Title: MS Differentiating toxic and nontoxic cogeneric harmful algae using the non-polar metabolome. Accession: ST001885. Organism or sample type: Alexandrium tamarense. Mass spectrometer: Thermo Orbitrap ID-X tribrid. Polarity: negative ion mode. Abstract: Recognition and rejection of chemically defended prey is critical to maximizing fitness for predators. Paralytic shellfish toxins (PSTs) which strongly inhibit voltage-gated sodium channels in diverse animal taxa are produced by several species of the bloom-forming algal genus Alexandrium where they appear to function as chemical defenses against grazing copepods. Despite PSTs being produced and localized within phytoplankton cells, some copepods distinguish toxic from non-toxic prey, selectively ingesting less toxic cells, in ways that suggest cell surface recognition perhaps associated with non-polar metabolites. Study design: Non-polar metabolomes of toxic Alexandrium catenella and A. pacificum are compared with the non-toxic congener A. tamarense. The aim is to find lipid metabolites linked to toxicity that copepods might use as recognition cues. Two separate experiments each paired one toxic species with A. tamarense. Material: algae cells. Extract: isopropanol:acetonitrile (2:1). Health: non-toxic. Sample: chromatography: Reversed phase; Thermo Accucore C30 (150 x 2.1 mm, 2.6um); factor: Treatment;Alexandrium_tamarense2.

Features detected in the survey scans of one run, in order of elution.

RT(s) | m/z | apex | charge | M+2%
124 | 441.350 | 2.1e5 | - | -
124 | 541.249 | 8.1e5 | - | -
124 | 463.344 | 4.4e5 | - | -
124 | 451.180 | 3.5e5 | - | -
124 | 461.304 | 3.4e5 | - | -
124 | 643.442 | 3.2e5 | - | -
124 | 561.383 | 3.1e5 | - | -
124 | 584.388 | 3.0e5 | - | -
124 | 561.356 | 2.5e5 | - | -
124 | 533.363 | 2.2e5 | - | -
125 | 425.258 | 6.2e5 | - | -
125 | 383.328 | 5.8e5 | - | -
125 | 560.380 | 4.5e5 | - | -
125 | 275.202 | 4.4e5 | - | -
125 | 671.437 | 3.4e5 | - | -
125 | 459.289 | 3.1e5 | - | -
125 | 613.341 | 3.1e5 | - | -
125 | 729.480 | 2.6e5 | - | -
125 | 749.485 | 2.5e5 | - | -
125 | 665.325 | 2.1e5 | - | -
125 | 375.127 | 1.1e6 | - | -
125 | 381.247 | 9.5e5 | - | -
125 | 489.336 | 4.5e5 | - | -
125 | 562.359 | 3.8e5 | - | -
125 | 475.320 | 3.3e5 | - | -
125 | 156.981 | 2.9e5 | - | -
125 | 575.372 | 2.9e5 | - | -
126 | 401.164 | 1.2e6 | - | -
126 | 699.195 | 1.2e6 | 1 | -
126 | 159.975 | 7.2e5 | - | -
126 | 611.469 | 6.8e5 | - | -
126 | 341.306 | 6.7e5 | - | -
126 | 505.285 | 5.1e5 | - | -
126 | 497.258 | 5.0e5 | - | -
126 | 790.511 | 4.8e5 | - | -
126 | 741.516 | 4.4e5 | - | -
126 | 401.254 | 3.8e5 | - | -
126 | 559.377 | 2.8e5 | - | -
126 | 601.432 | 2.8e5 | - | -
127 | 507.370 | 9.7e5 | - | -
